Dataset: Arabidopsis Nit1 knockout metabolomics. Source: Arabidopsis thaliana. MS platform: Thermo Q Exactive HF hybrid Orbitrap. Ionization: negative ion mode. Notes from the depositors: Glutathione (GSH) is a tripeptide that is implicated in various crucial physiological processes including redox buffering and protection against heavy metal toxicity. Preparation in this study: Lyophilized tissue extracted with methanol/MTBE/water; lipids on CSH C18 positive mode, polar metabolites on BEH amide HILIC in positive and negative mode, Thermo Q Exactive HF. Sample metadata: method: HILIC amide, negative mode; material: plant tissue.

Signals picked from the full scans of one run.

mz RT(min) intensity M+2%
113.023 3.97 2.9e5 -
388.089 3.97 2.5e5 -
89.023 3.98 4.1e6 -
117.014 3.98 6.7e5 -
91.002 3.99 1.9e6 -
240.036 3.99 8.6e5 -
116.996 3.99 6.1e5 -
189.003 4.00 2.8e5 -
226.108 4.01 3.6e6 -
100.003 4.01 2.4e6 -
177.040 4.01 2.0e6 -
100.932 4.01 1.6e6 -
187.860 4.01 1.3e6 -
387.166 4.01 1.2e6 -
364.089 4.01 1.0e6 -
377.109 4.01 9.9e5 -
213.017 4.01 9.6e5 -
243.064 4.01 8.2e5 -
231.932 4.01 7.3e5 -
167.045 4.01 6.7e5 -
348.102 4.01 5.6e5 -
337.070 4.01 5.6e5 -
175.060 4.01 5.4e5 -
464.178 4.01 4.7e5 -
450.162 4.01 4.7e5 -
173.045 4.01 4.7e5 -
171.029 4.01 3.7e5 -
211.072 4.01 3.1e5 -
301.093 4.01 2.7e5 -
215.014 4.01 2.5e5 -
342.083 4.01 2.5e5 -
115.920 4.02 3.7e5 -
255.822 4.02 2.6e5 -
116.994 4.02 2.5e5 -
61.996 4.02 2.5e5 -
133.050 4.03 6.3e5 -
148.061 4.03 2.8e5 -
145.050 4.05 2.5e5 -
181.071 4.05 1.8e6 -
186.113 4.05 3.9e5 -
257.819 4.05 2.7e5 -
135.065 4.05 2.7e5 -
72.992 4.06 2.9e6 -
112.984 4.06 4.9e5 -
385.090 4.06 3.6e5 -
190.928 4.06 3.2e5 -
146.938 4.06 2.9e5 -
339.067 4.06 2.7e5 -
347.099 4.07 3.3e6 -
322.093 4.07 1.3e6 -
132.867 4.07 1.2e6 -
133.050 4.11 1.2e6 -
272.078 4.12 5.0e5 -
388.053 4.12 2.7e5 -
189.857 4.13 7.9e5 -
335.073 4.13 4.8e5 -
405.124 4.13 2.6e5 -
71.013 4.14 5.0e5 -
85.028 4.14 4.0e5 -
100.003 4.16 2.4e6 -
115.003 4.16 1.3e6 -
377.101 4.16 1.9e6 31
404.120 4.16 1.4e6 -
160.841 4.16 6.3e5 -
333.083 4.16 2.4e5 -
112.987 4.17 3.2e6 -
243.051 4.17 2.0e6 -
132.867 4.17 1.7e6 -
350.037 4.17 1.5e6 -
417.141 4.17 1.4e6 -
133.050 4.17 1.3e6 -
134.864 4.17 1.1e6 -
140.985 4.17 8.2e5 -
101.023 4.17 7.5e5 -
151.003 4.17 6.3e5 -
162.838 4.17 5.8e5 -
136.862 4.17 4.5e5 -
253.039 4.17 3.8e5 -
357.119 4.17 3.8e5 -
308.055 4.17 3.0e5 -
424.147 4.17 2.8e5 -
71.013 4.18 2.6e6 -
91.002 4.18 1.8e6 -
323.018 4.18 8.0e5 35
189.076 4.18 6.6e5 -
169.013 4.18 4.5e5 -
269.030 4.18 3.1e5 -
122.975 4.19 1.9e6 -
227.019 4.19 7.1e5 -
101.023 4.20 1.1e6 -
117.018 4.22 3.2e6 -
100.003 4.22 2.9e6 -
292.031 4.22 2.5e6 -
309.047 4.22 5.7e5 -
281.052 4.22 5.1e5 -
143.005 4.22 2.6e5 -
83.013 4.22 3.1e6 -
115.002 4.22 1.8e6 -
172.999 4.22 5.4e5 -
237.008 4.22 4.7e5 -
